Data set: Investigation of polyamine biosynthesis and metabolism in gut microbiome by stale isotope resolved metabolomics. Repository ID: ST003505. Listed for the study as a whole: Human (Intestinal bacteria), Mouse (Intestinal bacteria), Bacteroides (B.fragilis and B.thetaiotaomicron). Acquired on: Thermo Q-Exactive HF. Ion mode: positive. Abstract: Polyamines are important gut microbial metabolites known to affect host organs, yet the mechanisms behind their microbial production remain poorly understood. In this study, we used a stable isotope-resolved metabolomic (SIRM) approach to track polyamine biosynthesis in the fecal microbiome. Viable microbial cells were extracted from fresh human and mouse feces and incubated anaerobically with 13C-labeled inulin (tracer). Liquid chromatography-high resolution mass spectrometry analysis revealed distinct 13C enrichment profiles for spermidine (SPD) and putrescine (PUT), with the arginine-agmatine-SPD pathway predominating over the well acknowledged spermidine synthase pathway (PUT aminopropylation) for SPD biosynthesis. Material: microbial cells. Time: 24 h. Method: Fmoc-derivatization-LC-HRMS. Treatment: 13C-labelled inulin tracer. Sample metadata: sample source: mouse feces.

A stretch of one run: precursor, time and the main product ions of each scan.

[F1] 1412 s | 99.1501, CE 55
71.5873 100
78.1615 88
71.4249 86
55.6719 85
56.9402 74

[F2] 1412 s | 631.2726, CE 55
149.9641 100
52.7759 100
53.3355 96

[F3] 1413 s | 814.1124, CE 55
737.8788 100
142.7241 91
138.2692 84
57.8249 74
69.2067 66

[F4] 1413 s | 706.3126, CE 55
310.1531 100
522.3878 87
301.7889 83
346.0075 83
66.9430 78
91.9885 75
64.9380 69

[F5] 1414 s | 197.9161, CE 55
90.5052 100
186.3047 85
91.9841 83
159.7942 81
195.8040 79
79.0440 77
68.6444 75

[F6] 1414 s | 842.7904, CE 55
705.7728 100
256.0501 82
347.0968 81
190.8102 77

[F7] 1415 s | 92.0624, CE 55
88.3457 100
68.5407 84

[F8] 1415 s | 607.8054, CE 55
558.0455 100
585.1008 93
350.0713 92
453.1000 88
50.0096 67

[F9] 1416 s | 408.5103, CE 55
259.5705 100
346.5751 89
393.3844 87
70.3073 81
72.3010 78
86.8451 78
137.4660 77
54.2321 75
81.0959 74
61.3171 73

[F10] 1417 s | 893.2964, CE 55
791.3091 100
530.6141 90
609.3848 89
718.5495 86

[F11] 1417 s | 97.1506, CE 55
83.1123 100
62.1281 96
55.2669 90
78.0338 89

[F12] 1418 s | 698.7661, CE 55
98.2072 100
207.6896 88
162.8731 87
144.2925 85
94.7042 75
219.8143 74
177.2488 73
106.6617 69
52.5383 68
76.0042 67
61.1686 65

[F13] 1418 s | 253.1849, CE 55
154.0375 100
208.7993 95
70.9517 94
70.8915 83

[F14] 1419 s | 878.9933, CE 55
412.6848 100
467.7752 96
620.0012 90
308.0351 72

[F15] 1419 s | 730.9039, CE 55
505.5416 100
462.7591 98
685.8371 82
472.5044 78

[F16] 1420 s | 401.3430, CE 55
78.9235 100
109.2089 99
241.9004 96
300.7331 92
192.2553 91
60.5989 80

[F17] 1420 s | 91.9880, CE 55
86.2151 100
68.3204 95
81.2036 85
56.3884 72

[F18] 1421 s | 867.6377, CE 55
184.7940 100
202.1852 82
438.6822 81
155.9950 78
78.1090 64

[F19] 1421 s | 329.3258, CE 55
105.5563 100
316.7102 97
146.0931 95
91.4597 94
91.4535 94
82.1511 92
136.3284 86
81.5592 86
67.3053 85
66.4855 74

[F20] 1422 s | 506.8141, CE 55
369.7015 100
328.1039 93
297.0274 86
152.9718 85

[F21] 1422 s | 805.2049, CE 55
168.8797 100
118.0506 97
241.9190 92
244.1910 91
133.1580 84
94.9435 84
238.7912 84
73.9761 74

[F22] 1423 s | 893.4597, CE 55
478.6675 100
612.3536 98
444.1174 96
132.1081 94
418.9947 94
64.0019 93

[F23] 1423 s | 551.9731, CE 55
80.0173 100
149.1423 90
219.8388 79
59.0667 66

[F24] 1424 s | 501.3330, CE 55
147.6702 100
187.4496 99
234.0257 94
74.5787 93
71.2992 81
54.0422 77
64.6398 76
52.6889 67

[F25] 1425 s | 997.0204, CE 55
886.3802 100
485.5872 98
317.3645 93
228.8466 87

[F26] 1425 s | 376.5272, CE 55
356.0876 100
202.1577 86
324.8862 80
133.8916 80
67.0686 78
53.0132 67

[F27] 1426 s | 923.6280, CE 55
65.0717 100
252.3133 100
416.4677 98
156.8536 83

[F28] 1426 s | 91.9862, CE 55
80.9139 100
72.3376 86
61.0119 79
50.2747 71

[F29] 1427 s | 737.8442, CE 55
190.8953 100
643.1754 90
284.7588 86
222.1889 84
164.8296 82
140.9252 78
211.8726 75
69.9408 73
65.0927 71

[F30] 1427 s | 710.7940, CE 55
620.9993 100
146.1722 72
252.9168 71
168.1196 68
177.2045 66
105.9884 66

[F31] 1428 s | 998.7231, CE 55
744.7397 100
337.3686 91
776.4419 88
548.7260 85
302.1666 79
144.9807 72

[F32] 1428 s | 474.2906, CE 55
391.1320 100
139.4597 79
105.7240 78
105.9775 77
139.8040 75
162.4566 75
102.9605 73
101.2113 71
112.7605 70
82.6592 67

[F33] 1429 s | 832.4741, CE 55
368.1449 100
241.7234 82
276.2410 81
741.4191 79
112.0283 78
171.0041 78
213.2443 77
107.0112 70
140.0787 70
80.0602 67
143.1720 66

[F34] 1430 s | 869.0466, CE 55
584.1371 100
231.8595 95
861.5382 94
505.2288 90
536.5286 85
711.6132 82
637.9332 78
649.1124 77

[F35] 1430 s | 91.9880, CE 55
89.6782 100
88.4969 95
53.1383 79

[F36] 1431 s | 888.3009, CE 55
104.6817 100
261.3088 90
332.7221 89
405.5933 81
96.5629 79
83.5156 78
84.9396 78

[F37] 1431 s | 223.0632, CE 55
161.9194 100
88.9022 99
162.1831 92
97.8849 82

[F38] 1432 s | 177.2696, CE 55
96.5427 100
106.3792 99
104.0202 99
78.6910 98
161.6018 95
84.1958 88
58.3850 83
159.1576 83
72.1926 82

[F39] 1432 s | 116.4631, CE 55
102.9451 100
83.7518 86
68.5330 81
80.8174 79
98.1324 77
85.0882 76
103.8034 76
62.6216 65
55.7939 61

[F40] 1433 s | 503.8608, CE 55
165.3949 100
185.7895 96
194.7645 96
228.1650 94
87.0958 92
208.6273 91
79.2187 82
56.6120 79
75.5662 78

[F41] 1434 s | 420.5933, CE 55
167.3017 100
71.5808 95
297.6515 88
113.0502 83
249.4871 80
151.6415 79
82.3001 79
64.4402 78
72.5024 72
70.7298 70
71.6348 68

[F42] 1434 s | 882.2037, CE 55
703.4224 100
294.9787 98
597.5926 97
521.2138 95
62.9112 78

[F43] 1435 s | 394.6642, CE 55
324.1553 100
347.7902 99
166.9074 92
91.9890 90
68.9410 78
120.0618 74

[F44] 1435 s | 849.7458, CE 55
124.9295 100
114.2190 96
75.0953 86
67.0528 84
133.3098 84
66.7646 76

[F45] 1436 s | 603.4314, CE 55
121.2040 100
85.4917 96
100.4144 94
110.1971 93
77.9443 92
83.7317 91
189.3039 90
86.0620 90

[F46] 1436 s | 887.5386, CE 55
469.0462 100
104.8825 76
747.7902 75
103.9054 74
670.6879 73
184.1928 71
708.2219 71
204.9591 71
144.0664 70
79.0072 66

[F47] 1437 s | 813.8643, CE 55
428.0824 100
353.7807 87
82.9933 79
100.9108 72
145.1005 72
269.2172 70

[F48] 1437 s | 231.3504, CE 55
128.9193 100
85.6957 86
183.6685 81
79.4803 75
100.7831 70
119.2427 67
83.3335 64
53.4850 60

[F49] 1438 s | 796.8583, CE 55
774.3401 100
297.9970 97
55.6242 83
106.1451 74
82.5597 72
106.3666 72

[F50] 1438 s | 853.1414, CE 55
733.3986 100
107.7541 100
244.6866 96
140.6254 91
64.9589 90
209.3391 88
98.9017 87
220.5927 86
94.6675 85
66.1018 79

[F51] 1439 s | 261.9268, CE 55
147.4577 100
212.6363 100
214.3811 98
59.8743 90
84.3125 83
96.4222 80
56.4076 80
65.0834 77
53.8983 71
60.5695 70
